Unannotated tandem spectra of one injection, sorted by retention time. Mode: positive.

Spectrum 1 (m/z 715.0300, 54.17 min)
712.6077 Th / 62.8
575.5033 Th / 31.1
489.3979 Th / 13.9
488.3940 Th / 28.0
475.3823 Th / 26.7
474.3786 Th / 56.9
461.3672 Th / 12.6
460.3626 Th / 22.6
457.3714 Th / 12.2
456.3681 Th / 24.0
236.1491 Th / 50.2
233.1746 Th / 26.4
227.2005 Th / 100.0
184.0734 Th / 20.7
175.1330 Th / 54.8
168.0785 Th / 19.5
157.1225 Th / 22.3
149.0234 Th / 13.6

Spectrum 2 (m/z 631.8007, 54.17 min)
621.4185 Th / 6.7
449.3047 Th / 7.2
309.2252 Th / 5.3
291.2154 Th / 8.0
251.1854 Th / 5.2
234.1778 Th / 5.8
233.1744 Th / 37.3
228.2037 Th / 20.8
227.2001 Th / 31.6
184.0731 Th / 10.5
176.1361 Th / 10.3
175.1329 Th / 100.0
173.1174 Th / 6.2
159.1378 Th / 8.0
158.1257 Th / 6.3
157.1223 Th / 39.8
149.0233 Th / 38.6
133.0861 Th / 14.6

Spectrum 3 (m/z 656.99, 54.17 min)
434.3733 Th / 5.1
433.3710 Th / 28.8
432.3680 Th / 100.0
307.2642 Th / 4.8
292.2999 Th / 7.3
291.2173 Th / 4.3
278.2845 Th / 9.8
255.2315 Th / 46.8
233.1745 Th / 18.8
228.2038 Th / 11.7
227.2004 Th / 77.8
184.0733 Th / 4.4
176.1360 Th / 5.6
175.1329 Th / 49.5
157.1223 Th / 22.8
149.0231 Th / 5.8

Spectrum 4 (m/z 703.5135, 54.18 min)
564.5076 Th / 14.1
563.5031 Th / 36.0
562.4905 Th / 9.0
561.4871 Th / 18.6
311.2937 Th / 16.0
310.2815 Th / 19.6
309.2784 Th / 77.9
304.2998 Th / 10.0
292.2997 Th / 10.6
290.2839 Th / 29.5
283.2615 Th / 11.5
278.2845 Th / 10.5
228.2038 Th / 20.3
227.2004 Th / 100.0
199.1692 Th / 11.5
184.0733 Th / 30.1
175.1329 Th / 23.9
149.0234 Th / 10.6

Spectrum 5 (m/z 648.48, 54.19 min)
646.4962 Th / 11.6
621.4152 Th / 8.3
536.3356 Th / 46.8
535.3358 Th / 79.0
479.2709 Th / 9.2
478.3270 Th / 11.7
309.2784 Th / 21.9
309.2272 Th / 9.7
299.0605 Th / 8.6
291.2164 Th / 21.7
278.2831 Th / 10.2
264.2682 Th / 10.5
255.2314 Th / 8.3
251.1848 Th / 8.5
234.1777 Th / 11.6
233.1743 Th / 100.0
227.2001 Th / 33.7
184.0738 Th / 40.7

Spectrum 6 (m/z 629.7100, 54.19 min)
355.0695 Th / 4.0
299.0605 Th / 4.3
233.1747 Th / 14.8
228.2036 Th / 16.6
227.2003 Th / 100.0
175.1328 Th / 33.2

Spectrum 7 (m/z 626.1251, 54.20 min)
359.0268 Th / 4.3
355.0705 Th / 7.6
299.0614 Th / 7.9
286.2809 Th / 4.5
285.2782 Th / 21.8
285.0084 Th / 5.3
283.2626 Th / 4.4
233.1747 Th / 10.1
227.2003 Th / 100.0
175.1329 Th / 26.0
157.1222 Th / 13.0
149.0233 Th / 18.2
133.0860 Th / 4.0

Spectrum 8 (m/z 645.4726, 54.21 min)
643.4721 Th / 39.4
535.3339 Th / 100.0
473.3163 Th / 16.5
386.2400 Th / 20.3
385.2371 Th / 47.8
357.2427 Th / 43.0
264.2680 Th / 8.0
260.2461 Th / 9.1
259.2419 Th / 46.8
233.1748 Th / 42.9
227.2005 Th / 16.2
184.0735 Th / 15.0
175.1328 Th / 93.7
174.1355 Th / 16.0
173.1323 Th / 81.3
157.1224 Th / 35.9
149.0234 Th / 18.2
135.1169 Th / 38.8

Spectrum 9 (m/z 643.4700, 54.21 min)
643.4736 Th / 81.6
386.2408 Th / 23.5
385.2368 Th / 78.2
358.2446 Th / 16.5
357.2414 Th / 61.1
313.3094 Th / 26.9
285.2785 Th / 49.6
283.2619 Th / 19.8
260.2449 Th / 18.9
259.2417 Th / 79.5
255.2315 Th / 26.9
233.1751 Th / 38.7
227.2000 Th / 20.6
175.1329 Th / 91.7
173.1322 Th / 100.0
157.1222 Th / 36.5
135.1167 Th / 48.8
133.0861 Th / 17.4

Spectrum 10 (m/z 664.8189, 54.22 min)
535.3326 Th / 18.3
363.2885 Th / 37.0
359.0282 Th / 25.2
358.2451 Th / 26.5
357.2422 Th / 44.3
309.2797 Th / 12.4
283.2630 Th / 11.9
261.2574 Th / 29.5
260.2453 Th / 12.3
259.2425 Th / 15.1
233.1745 Th / 22.6
227.2002 Th / 14.0
205.1949 Th / 14.5
177.1634 Th / 11.9
175.1327 Th / 51.9
174.1358 Th / 19.3
173.1324 Th / 100.0
157.1223 Th / 23.9

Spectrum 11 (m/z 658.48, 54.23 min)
656.5834 Th / 6.9
433.3709 Th / 7.0
432.3678 Th / 21.0
283.2628 Th / 16.5
256.2350 Th / 13.4
255.2315 Th / 100.0
233.1746 Th / 5.9
228.2038 Th / 6.0
227.2003 Th / 29.2
175.1328 Th / 15.6
157.1223 Th / 6.5

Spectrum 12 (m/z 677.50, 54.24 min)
643.4679 Th / 6.4
538.4907 Th / 10.5
537.4875 Th / 30.0
361.2729 Th / 7.6
358.2437 Th / 5.2
357.2419 Th / 28.1
292.3001 Th / 6.0
283.2628 Th / 19.7
278.2836 Th / 7.2
260.2451 Th / 7.4
259.2417 Th / 44.6
256.2350 Th / 19.1
255.2317 Th / 100.0
227.2004 Th / 18.8
189.1635 Th / 10.7
177.1638 Th / 26.4
175.1331 Th / 9.4
173.1324 Th / 26.0

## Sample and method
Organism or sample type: Theonella swinhoei
Mass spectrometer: Q Exactive
Preparation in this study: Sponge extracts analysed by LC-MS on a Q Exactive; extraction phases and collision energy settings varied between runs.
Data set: Theonella swinhoei (white chemotype)
